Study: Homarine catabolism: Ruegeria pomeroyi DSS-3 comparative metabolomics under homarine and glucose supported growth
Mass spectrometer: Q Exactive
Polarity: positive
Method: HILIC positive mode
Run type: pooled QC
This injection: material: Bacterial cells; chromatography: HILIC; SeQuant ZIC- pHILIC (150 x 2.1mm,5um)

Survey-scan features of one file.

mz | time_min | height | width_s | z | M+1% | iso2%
89.0602 | 2.24 | 9.0e4 | 3 | - | - | -
188.1280 | 2.24 | 9.0e4 | 3 | - | - | -
450.2483 | 2.24 | 6.5e4 | 3 | 1 | 28 | -
359.2424 | 2.24 | 6.0e4 | 4 | - | - | -
144.1018 | 2.24 | 3.2e4 | 6 | - | - | -
253.1281 | 2.24 | 3.1e4 | 3 | - | - | -
158.0811 | 2.24 | 3.0e4 | 7 | - | - | -
239.1123 | 2.24 | 2.9e4 | 2 | - | - | -
183.1127 | 2.24 | 2.6e4 | 4 | - | - | -
196.1542 | 2.24 | 2.4e4 | 2 | - | - | -
318.1534 | 2.24 | 2.4e4 | 4 | - | - | -
171.1016 | 2.24 | 2.1e4 | 4 | - | - | -
254.1596 | 2.24 | 2.1e4 | 3 | - | - | -
203.0912 | 2.24 | 2.1e4 | 3 | - | - | -
237.1330 | 2.24 | 2.0e4 | 2 | - | - | -
219.1338 | 2.24 | 1.8e4 | 4 | - | - | -
256.1389 | 2.24 | 1.8e4 | 3 | - | - | -
150.0548 | 2.24 | 1.8e4 | 3 | - | - | -
192.0955 | 2.24 | 1.2e5 | 4 | - | - | -
223.1175 | 2.24 | 6.6e4 | 3 | - | - | -
189.1232 | 2.24 | 4.8e4 | 3 | - | - | -
205.1070 | 2.24 | 4.4e4 | 3 | - | - | -
254.1231 | 2.24 | 3.6e4 | 2 | - | - | -
112.0759 | 2.24 | 2.5e4 | 13 | - | - | -
417.2477 | 2.24 | 2.2e4 | 4 | - | - | -
113.0599 | 2.24 | 2.0e4 | 7 | - | - | -
150.0760 | 2.24 | 1.8e4 | 3 | - | - | -
172.0967 | 2.25 | 1.1e5 | 4 | - | - | -
154.0861 | 2.25 | 4.9e4 | 5 | - | - | -
88.0398 | 2.25 | 2.3e4 | 3 | - | - | -
131.1179 | 2.25 | 1.9e4 | 7 | - | - | -
128.0707 | 2.25 | 1.8e4 | 18 | - | - | -
145.0971 | 2.25 | 1.8e4 | 6 | - | - | -
186.1123 | 2.25 | 5.5e4 | 4 | - | - | -
259.0741 | 2.25 | 3.2e4 | 3 | - | - | -
290.1216 | 2.25 | 3.1e4 | 3 | - | - | -
98.0604 | 2.25 | 2.3e4 | 16 | - | - | -
155.0337 | 2.25 | 4.6e4 | 3 | - | - | -
206.1387 | 2.25 | 3.2e4 | 6 | - | - | -
82.0657 | 2.25 | 2.1e4 | 10 | - | - | -
204.1866 | 2.25 | 1.8e4 | 3 | - | - | -
191.1105 | 2.26 | 4.6e4 | 27 | - | - | -
315.3004 | 2.26 | 2.9e4 | 27 | - | - | -
257.0629 | 2.27 | 2.9e4 | 5 | - | - | -
98.0716 | 2.28 | 6.8e4 | 1 | - | - | -
103.0870 | 2.28 | 6.2e4 | 1 | - | - | -
85.0766 | 2.28 | 5.0e4 | 1 | - | - | -
230.2476 | 2.28 | 4.3e4 | 93 | - | - | -
102.0665 | 2.28 | 4.1e4 | 1 | - | - | -
73.0767 | 2.28 | 4.1e4 | 1 | - | - | -
69.0454 | 2.28 | 3.8e4 | 15 | - | - | -
113.0711 | 2.28 | 3.5e4 | 25 | - | - | -
117.0660 | 2.28 | 3.0e4 | 1 | - | - | -
76.0763 | 2.28 | 2.4e4 | 4 | - | - | -
514.2855 | 2.28 | 1.3e5 | 1 | - | - | -
408.2225 | 2.28 | 1.1e5 | 1 | - | - | -
97.0764 | 2.28 | 1.1e5 | 1 | - | - | -
111.0919 | 2.28 | 1.1e5 | 1 | - | - | -
609.3227 | 2.28 | 1.0e5 | 1 | 1 | 30 | -
364.1962 | 2.28 | 6.7e4 | 1 | - | - | -
124.0870 | 2.28 | 6.4e4 | 8 | - | - | -
126.1026 | 2.28 | 6.2e4 | 1 | - | - | -
442.3371 | 2.28 | 5.8e4 | 1 | - | - | -
452.2485 | 2.28 | 5.0e4 | 1 | - | - | -
112.0871 | 2.28 | 3.8e4 | 16 | - | - | -
117.1024 | 2.28 | 3.6e4 | 1 | - | - | -
440.3214 | 2.28 | 3.6e4 | 1 | - | - | -
382.2796 | 2.28 | 3.5e4 | 1 | - | - | -
126.0663 | 2.28 | 3.4e4 | 2 | - | - | -
139.0178 | 2.28 | 3.4e4 | 23 | - | - | -
113.1075 | 2.28 | 3.3e4 | 1 | - | - | -
816.4209 | 2.28 | 3.0e4 | 1 | - | - | -
127.0866 | 2.28 | 2.9e4 | 10 | - | - | -
140.0818 | 2.28 | 2.8e4 | 1 | - | - | -
338.1805 | 2.28 | 2.7e4 | 1 | - | - | -
125.0822 | 2.28 | 2.7e4 | 46 | - | - | -
573.2512 | 2.28 | 2.6e4 | 2 | - | - | -
496.2744 | 2.28 | 2.5e4 | 1 | - | - | -
115.0868 | 2.28 | 2.3e4 | 1 | - | - | -
110.0715 | 2.28 | 2.3e4 | 45 | - | - | -
100.0509 | 2.28 | 2.0e4 | 12 | - | - | -
556.4060 | 2.28 | 1.9e4 | 2 | - | - | -
616.4620 | 2.28 | 1.8e4 | 4 | - | - | -
100.0397 | 2.29 | 2.4e4 | 182 | - | - | -
111.0555 | 2.30 | 3.3e4 | 238 | - | - | -
147.0804 | 2.31 | 2.2e4 | 30 | - | - | -
128.9535 | 2.31 | 2.0e4 | 19 | - | - | -
105.0742 | 2.32 | 1.1e5 | 28 | 1 | 13 | -
329.2795 | 2.32 | 1.9e4 | 51 | - | - | -
298.0968 | 2.33 | 5.2e4 | 25 | - | - | -
193.0945 | 2.33 | 2.2e4 | 19 | - | - | -
209.1019 | 2.34 | 6.7e4 | 7 | - | - | -
226.1283 | 2.34 | 3.1e4 | 7 | - | - | -
121.0398 | 2.34 | 2.9e4 | 14 | - | - | -
573.2510 | 2.34 | 2.3e4 | 2 | - | - | -
139.0501 | 2.35 | 3.9e4 | 23 | - | - | -
111.0919 | 2.36 | 5.0e4 | 2 | - | - | -
144.0654 | 2.36 | 5.1e4 | 63 | - | - | -
127.0727 | 2.37 | 4.6e4 | 93 | - | - | -
276.1076 | 2.40 | 1.0e5 | 10 | 1 | 14 | -
125.0427 | 2.44 | 2.7e4 | 12 | - | - | -
154.0497 | 2.48 | 2.1e4 | 11 | - | - | -
96.0448 | 2.53 | 9.0e4 | 16 | 1 | 7 | -
69.0454 | 2.58 | 2.2e4 | 3 | - | - | -
125.0710 | 2.58 | 3.1e4 | 51 | - | - | -
87.0922 | 2.59 | 1.0e5 | 1 | - | - | -
89.0714 | 2.59 | 4.6e4 | 19 | - | - | -
124.0586 | 2.74 | 2.1e4 | 19 | - | - | -
107.0606 | 2.81 | 1.9e4 | 101 | - | - | -
151.0914 | 2.82 | 2.0e4 | 24 | - | - | -
97.0400 | 2.90 | 5.7e4 | 21 | - | - | -
95.0244 | 2.91 | 9.1e4 | 12 | - | - | -
190.9572 | 2.97 | 9.9e4 | 37 | - | - | -
167.0927 | 2.97 | 2.5e4 | 27 | - | - | -
188.9575 | 2.97 | 1.0e5 | 39 | - | - | -
168.0960 | 2.99 | 2.2e4 | 26 | - | - | -
162.0760 | 3.00 | 2.0e4 | 21 | - | - | -
69.0454 | 3.02 | 6.2e4 | 13 | - | - | -
147.9310 | 3.03 | 1.7e4 | 28 | - | - | -
133.0634 | 3.04 | 1.7e4 | 49 | - | - | -
216.0663 | 3.11 | 1.9e4 | 19 | - | - | -
235.0804 | 3.11 | 2.5e4 | 25 | - | - | -
131.0753 | 3.12 | 6.4e4 | 14 | - | - | -
175.0391 | 3.12 | 2.5e4 | 16 | - | - | -
236.0727 | 3.15 | 2.0e4 | 26 | - | - | -
277.0947 | 3.15 | 1.7e4 | 104 | - | - | -
98.9845 | 3.16 | 2.7e4 | 189 | - | - | -
103.0869 | 3.16 | 6.7e4 | 1 | - | - | -
85.0766 | 3.16 | 5.5e4 | 1 | - | - | -
73.0767 | 3.16 | 4.7e4 | 1 | - | - | -
117.1024 | 3.16 | 2.4e4 | 6 | - | - | -
115.0868 | 3.16 | 2.3e4 | 2 | - | - | -
95.0244 | 3.21 | 9.6e4 | 23 | - | - | -
139.0502 | 3.23 | 2.8e4 | 56 | - | - | -
300.1691 | 3.25 | 1.8e4 | 18 | - | - | -
69.0454 | 3.26 | 1.7e4 | 2 | - | - | -
140.0817 | 3.34 | 2.3e4 | 23 | - | - | -
84.0643 | 3.38 | 6.4e4 | 60 | - | - | -
81.0453 | 3.39 | 7.6e4 | 34 | - | - | -
170.0779 | 3.41 | 4.4e4 | 19 | - | - | -
127.0734 | 3.42 | 3.2e4 | 1 | - | - | -
87.0922 | 3.43 | 5.9e4 | 1 | - | - | -
125.0427 | 3.44 | 2.7e4 | 24 | - | - | -
152.0674 | 3.44 | 3.0e4 | 19 | - | - | -
168.0654 | 3.44 | 2.4e4 | 18 | - | - | -
154.0497 | 3.44 | 2.2e4 | 25 | - | - | -
154.0770 | 3.46 | 4.7e4 | 19 | - | - | -
100.1124 | 3.47 | 9.8e4 | 33 | - | - | -
170.1000 | 3.47 | 2.1e4 | 23 | - | - | -
125.0790 | 3.47 | 1.9e4 | 15 | - | - | -
160.0603 | 3.51 | 3.2e4 | 25 | - | - | -
172.0906 | 3.54 | 7.0e4 | 21 | - | - | -
154.0800 | 3.54 | 4.3e4 | 22 | - | - | -
85.0765 | 3.57 | 4.6e4 | 1 | - | - | -
209.1019 | 3.64 | 2.2e4 | 24 | - | - | -
95.0244 | 3.65 | 8.6e4 | 1 | - | - | -
134.0600 | 3.70 | 3.4e4 | 15 | - | - | -
141.0657 | 3.70 | 5.7e4 | 18 | - | - | -
173.0999 | 3.71 | 2.4e4 | 12 | - | - | -
124.0758 | 3.73 | 1.8e4 | 24 | - | - | -
276.1076 | 3.74 | 4.7e4 | 26 | - | - | -
100.1124 | 3.74 | 1.0e5 | 116 | - | - | -
95.0244 | 3.81 | 1.0e5 | 56 | - | - | -
252.1089 | 3.82 | 7.4e4 | 29 | - | - | -
116.0708 | 3.83 | 7.3e4 | 16 | - | - | -
184.1695 | 3.97 | 3.4e4 | 45 | - | - | -
116.0708 | 3.98 | 6.1e4 | 10 | - | - | -
194.0672 | 4.02 | 1.4e5 | 21 | - | - | -
128.1070 | 4.04 | 2.6e4 | 44 | - | - | -
84.0643 | 4.05 | 6.3e4 | 33 | - | - | -
139.0502 | 4.05 | 1.9e4 | 28 | - | - | -
256.2632 | 4.08 | 2.6e4 | 180 | - | - | -
125.0822 | 4.09 | 2.0e4 | 119 | - | - | -
228.2320 | 4.10 | 8.4e4 | 23 | 1 | 17 | -
150.1124 | 4.10 | 5.7e4 | 7 | - | - | -
244.2634 | 4.11 | 2.3e4 | 34 | - | - | -
182.1302 | 4.12 | 1.0e5 | 7 | - | - | -
161.1284 | 4.12 | 7.6e4 | 5 | 1 | 7 | -
165.1041 | 4.12 | 3.1e4 | 6 | - | - | -
120.0809 | 4.12 | 5.4e4 | 16 | - | - | -
132.0777 | 4.12 | 3.1e4 | 7 | - | - | -
150.0774 | 4.12 | 2.4e4 | 20 | - | - | -
136.1060 | 4.12 | 1.8e4 | 7 | - | - | -
180.1209 | 4.13 | 8.2e4 | 7 | - | - | -
132.0444 | 4.13 | 2.6e4 | 7 | - | - | -
163.0944 | 4.13 | 2.6e4 | 6 | - | - | -
150.0882 | 4.13 | 2.1e4 | 6 | - | - | -
186.1852 | 4.13 | 1.8e4 | 15 | - | - | -
315.3004 | 4.13 | 2.9e4 | 42 | - | - | -
230.2476 | 4.14 | 5.3e4 | 41 | 1 | 19 | -
182.1341 | 4.14 | 2.3e4 | 7 | - | - | -
145.1780 | 4.15 | 2.3e4 | 8 | - | - | -
234.0675 | 4.22 | 2.0e4 | 21 | - | - | -
86.0606 | 4.27 | 1.3e5 | 37 | - | - | -
319.0544 | 4.44 | 1.8e4 | 29 | - | - | -
98.0717 | 4.44 | 9.9e4 | 1 | - | - | -
126.1027 | 4.44 | 8.4e4 | 1 | - | - | -
202.1801 | 4.44 | 7.4e4 | 1 | - | - | -
117.1024 | 4.44 | 7.2e4 | 1 | - | - | -
89.0714 | 4.44 | 7.1e4 | 1 | - | - | -
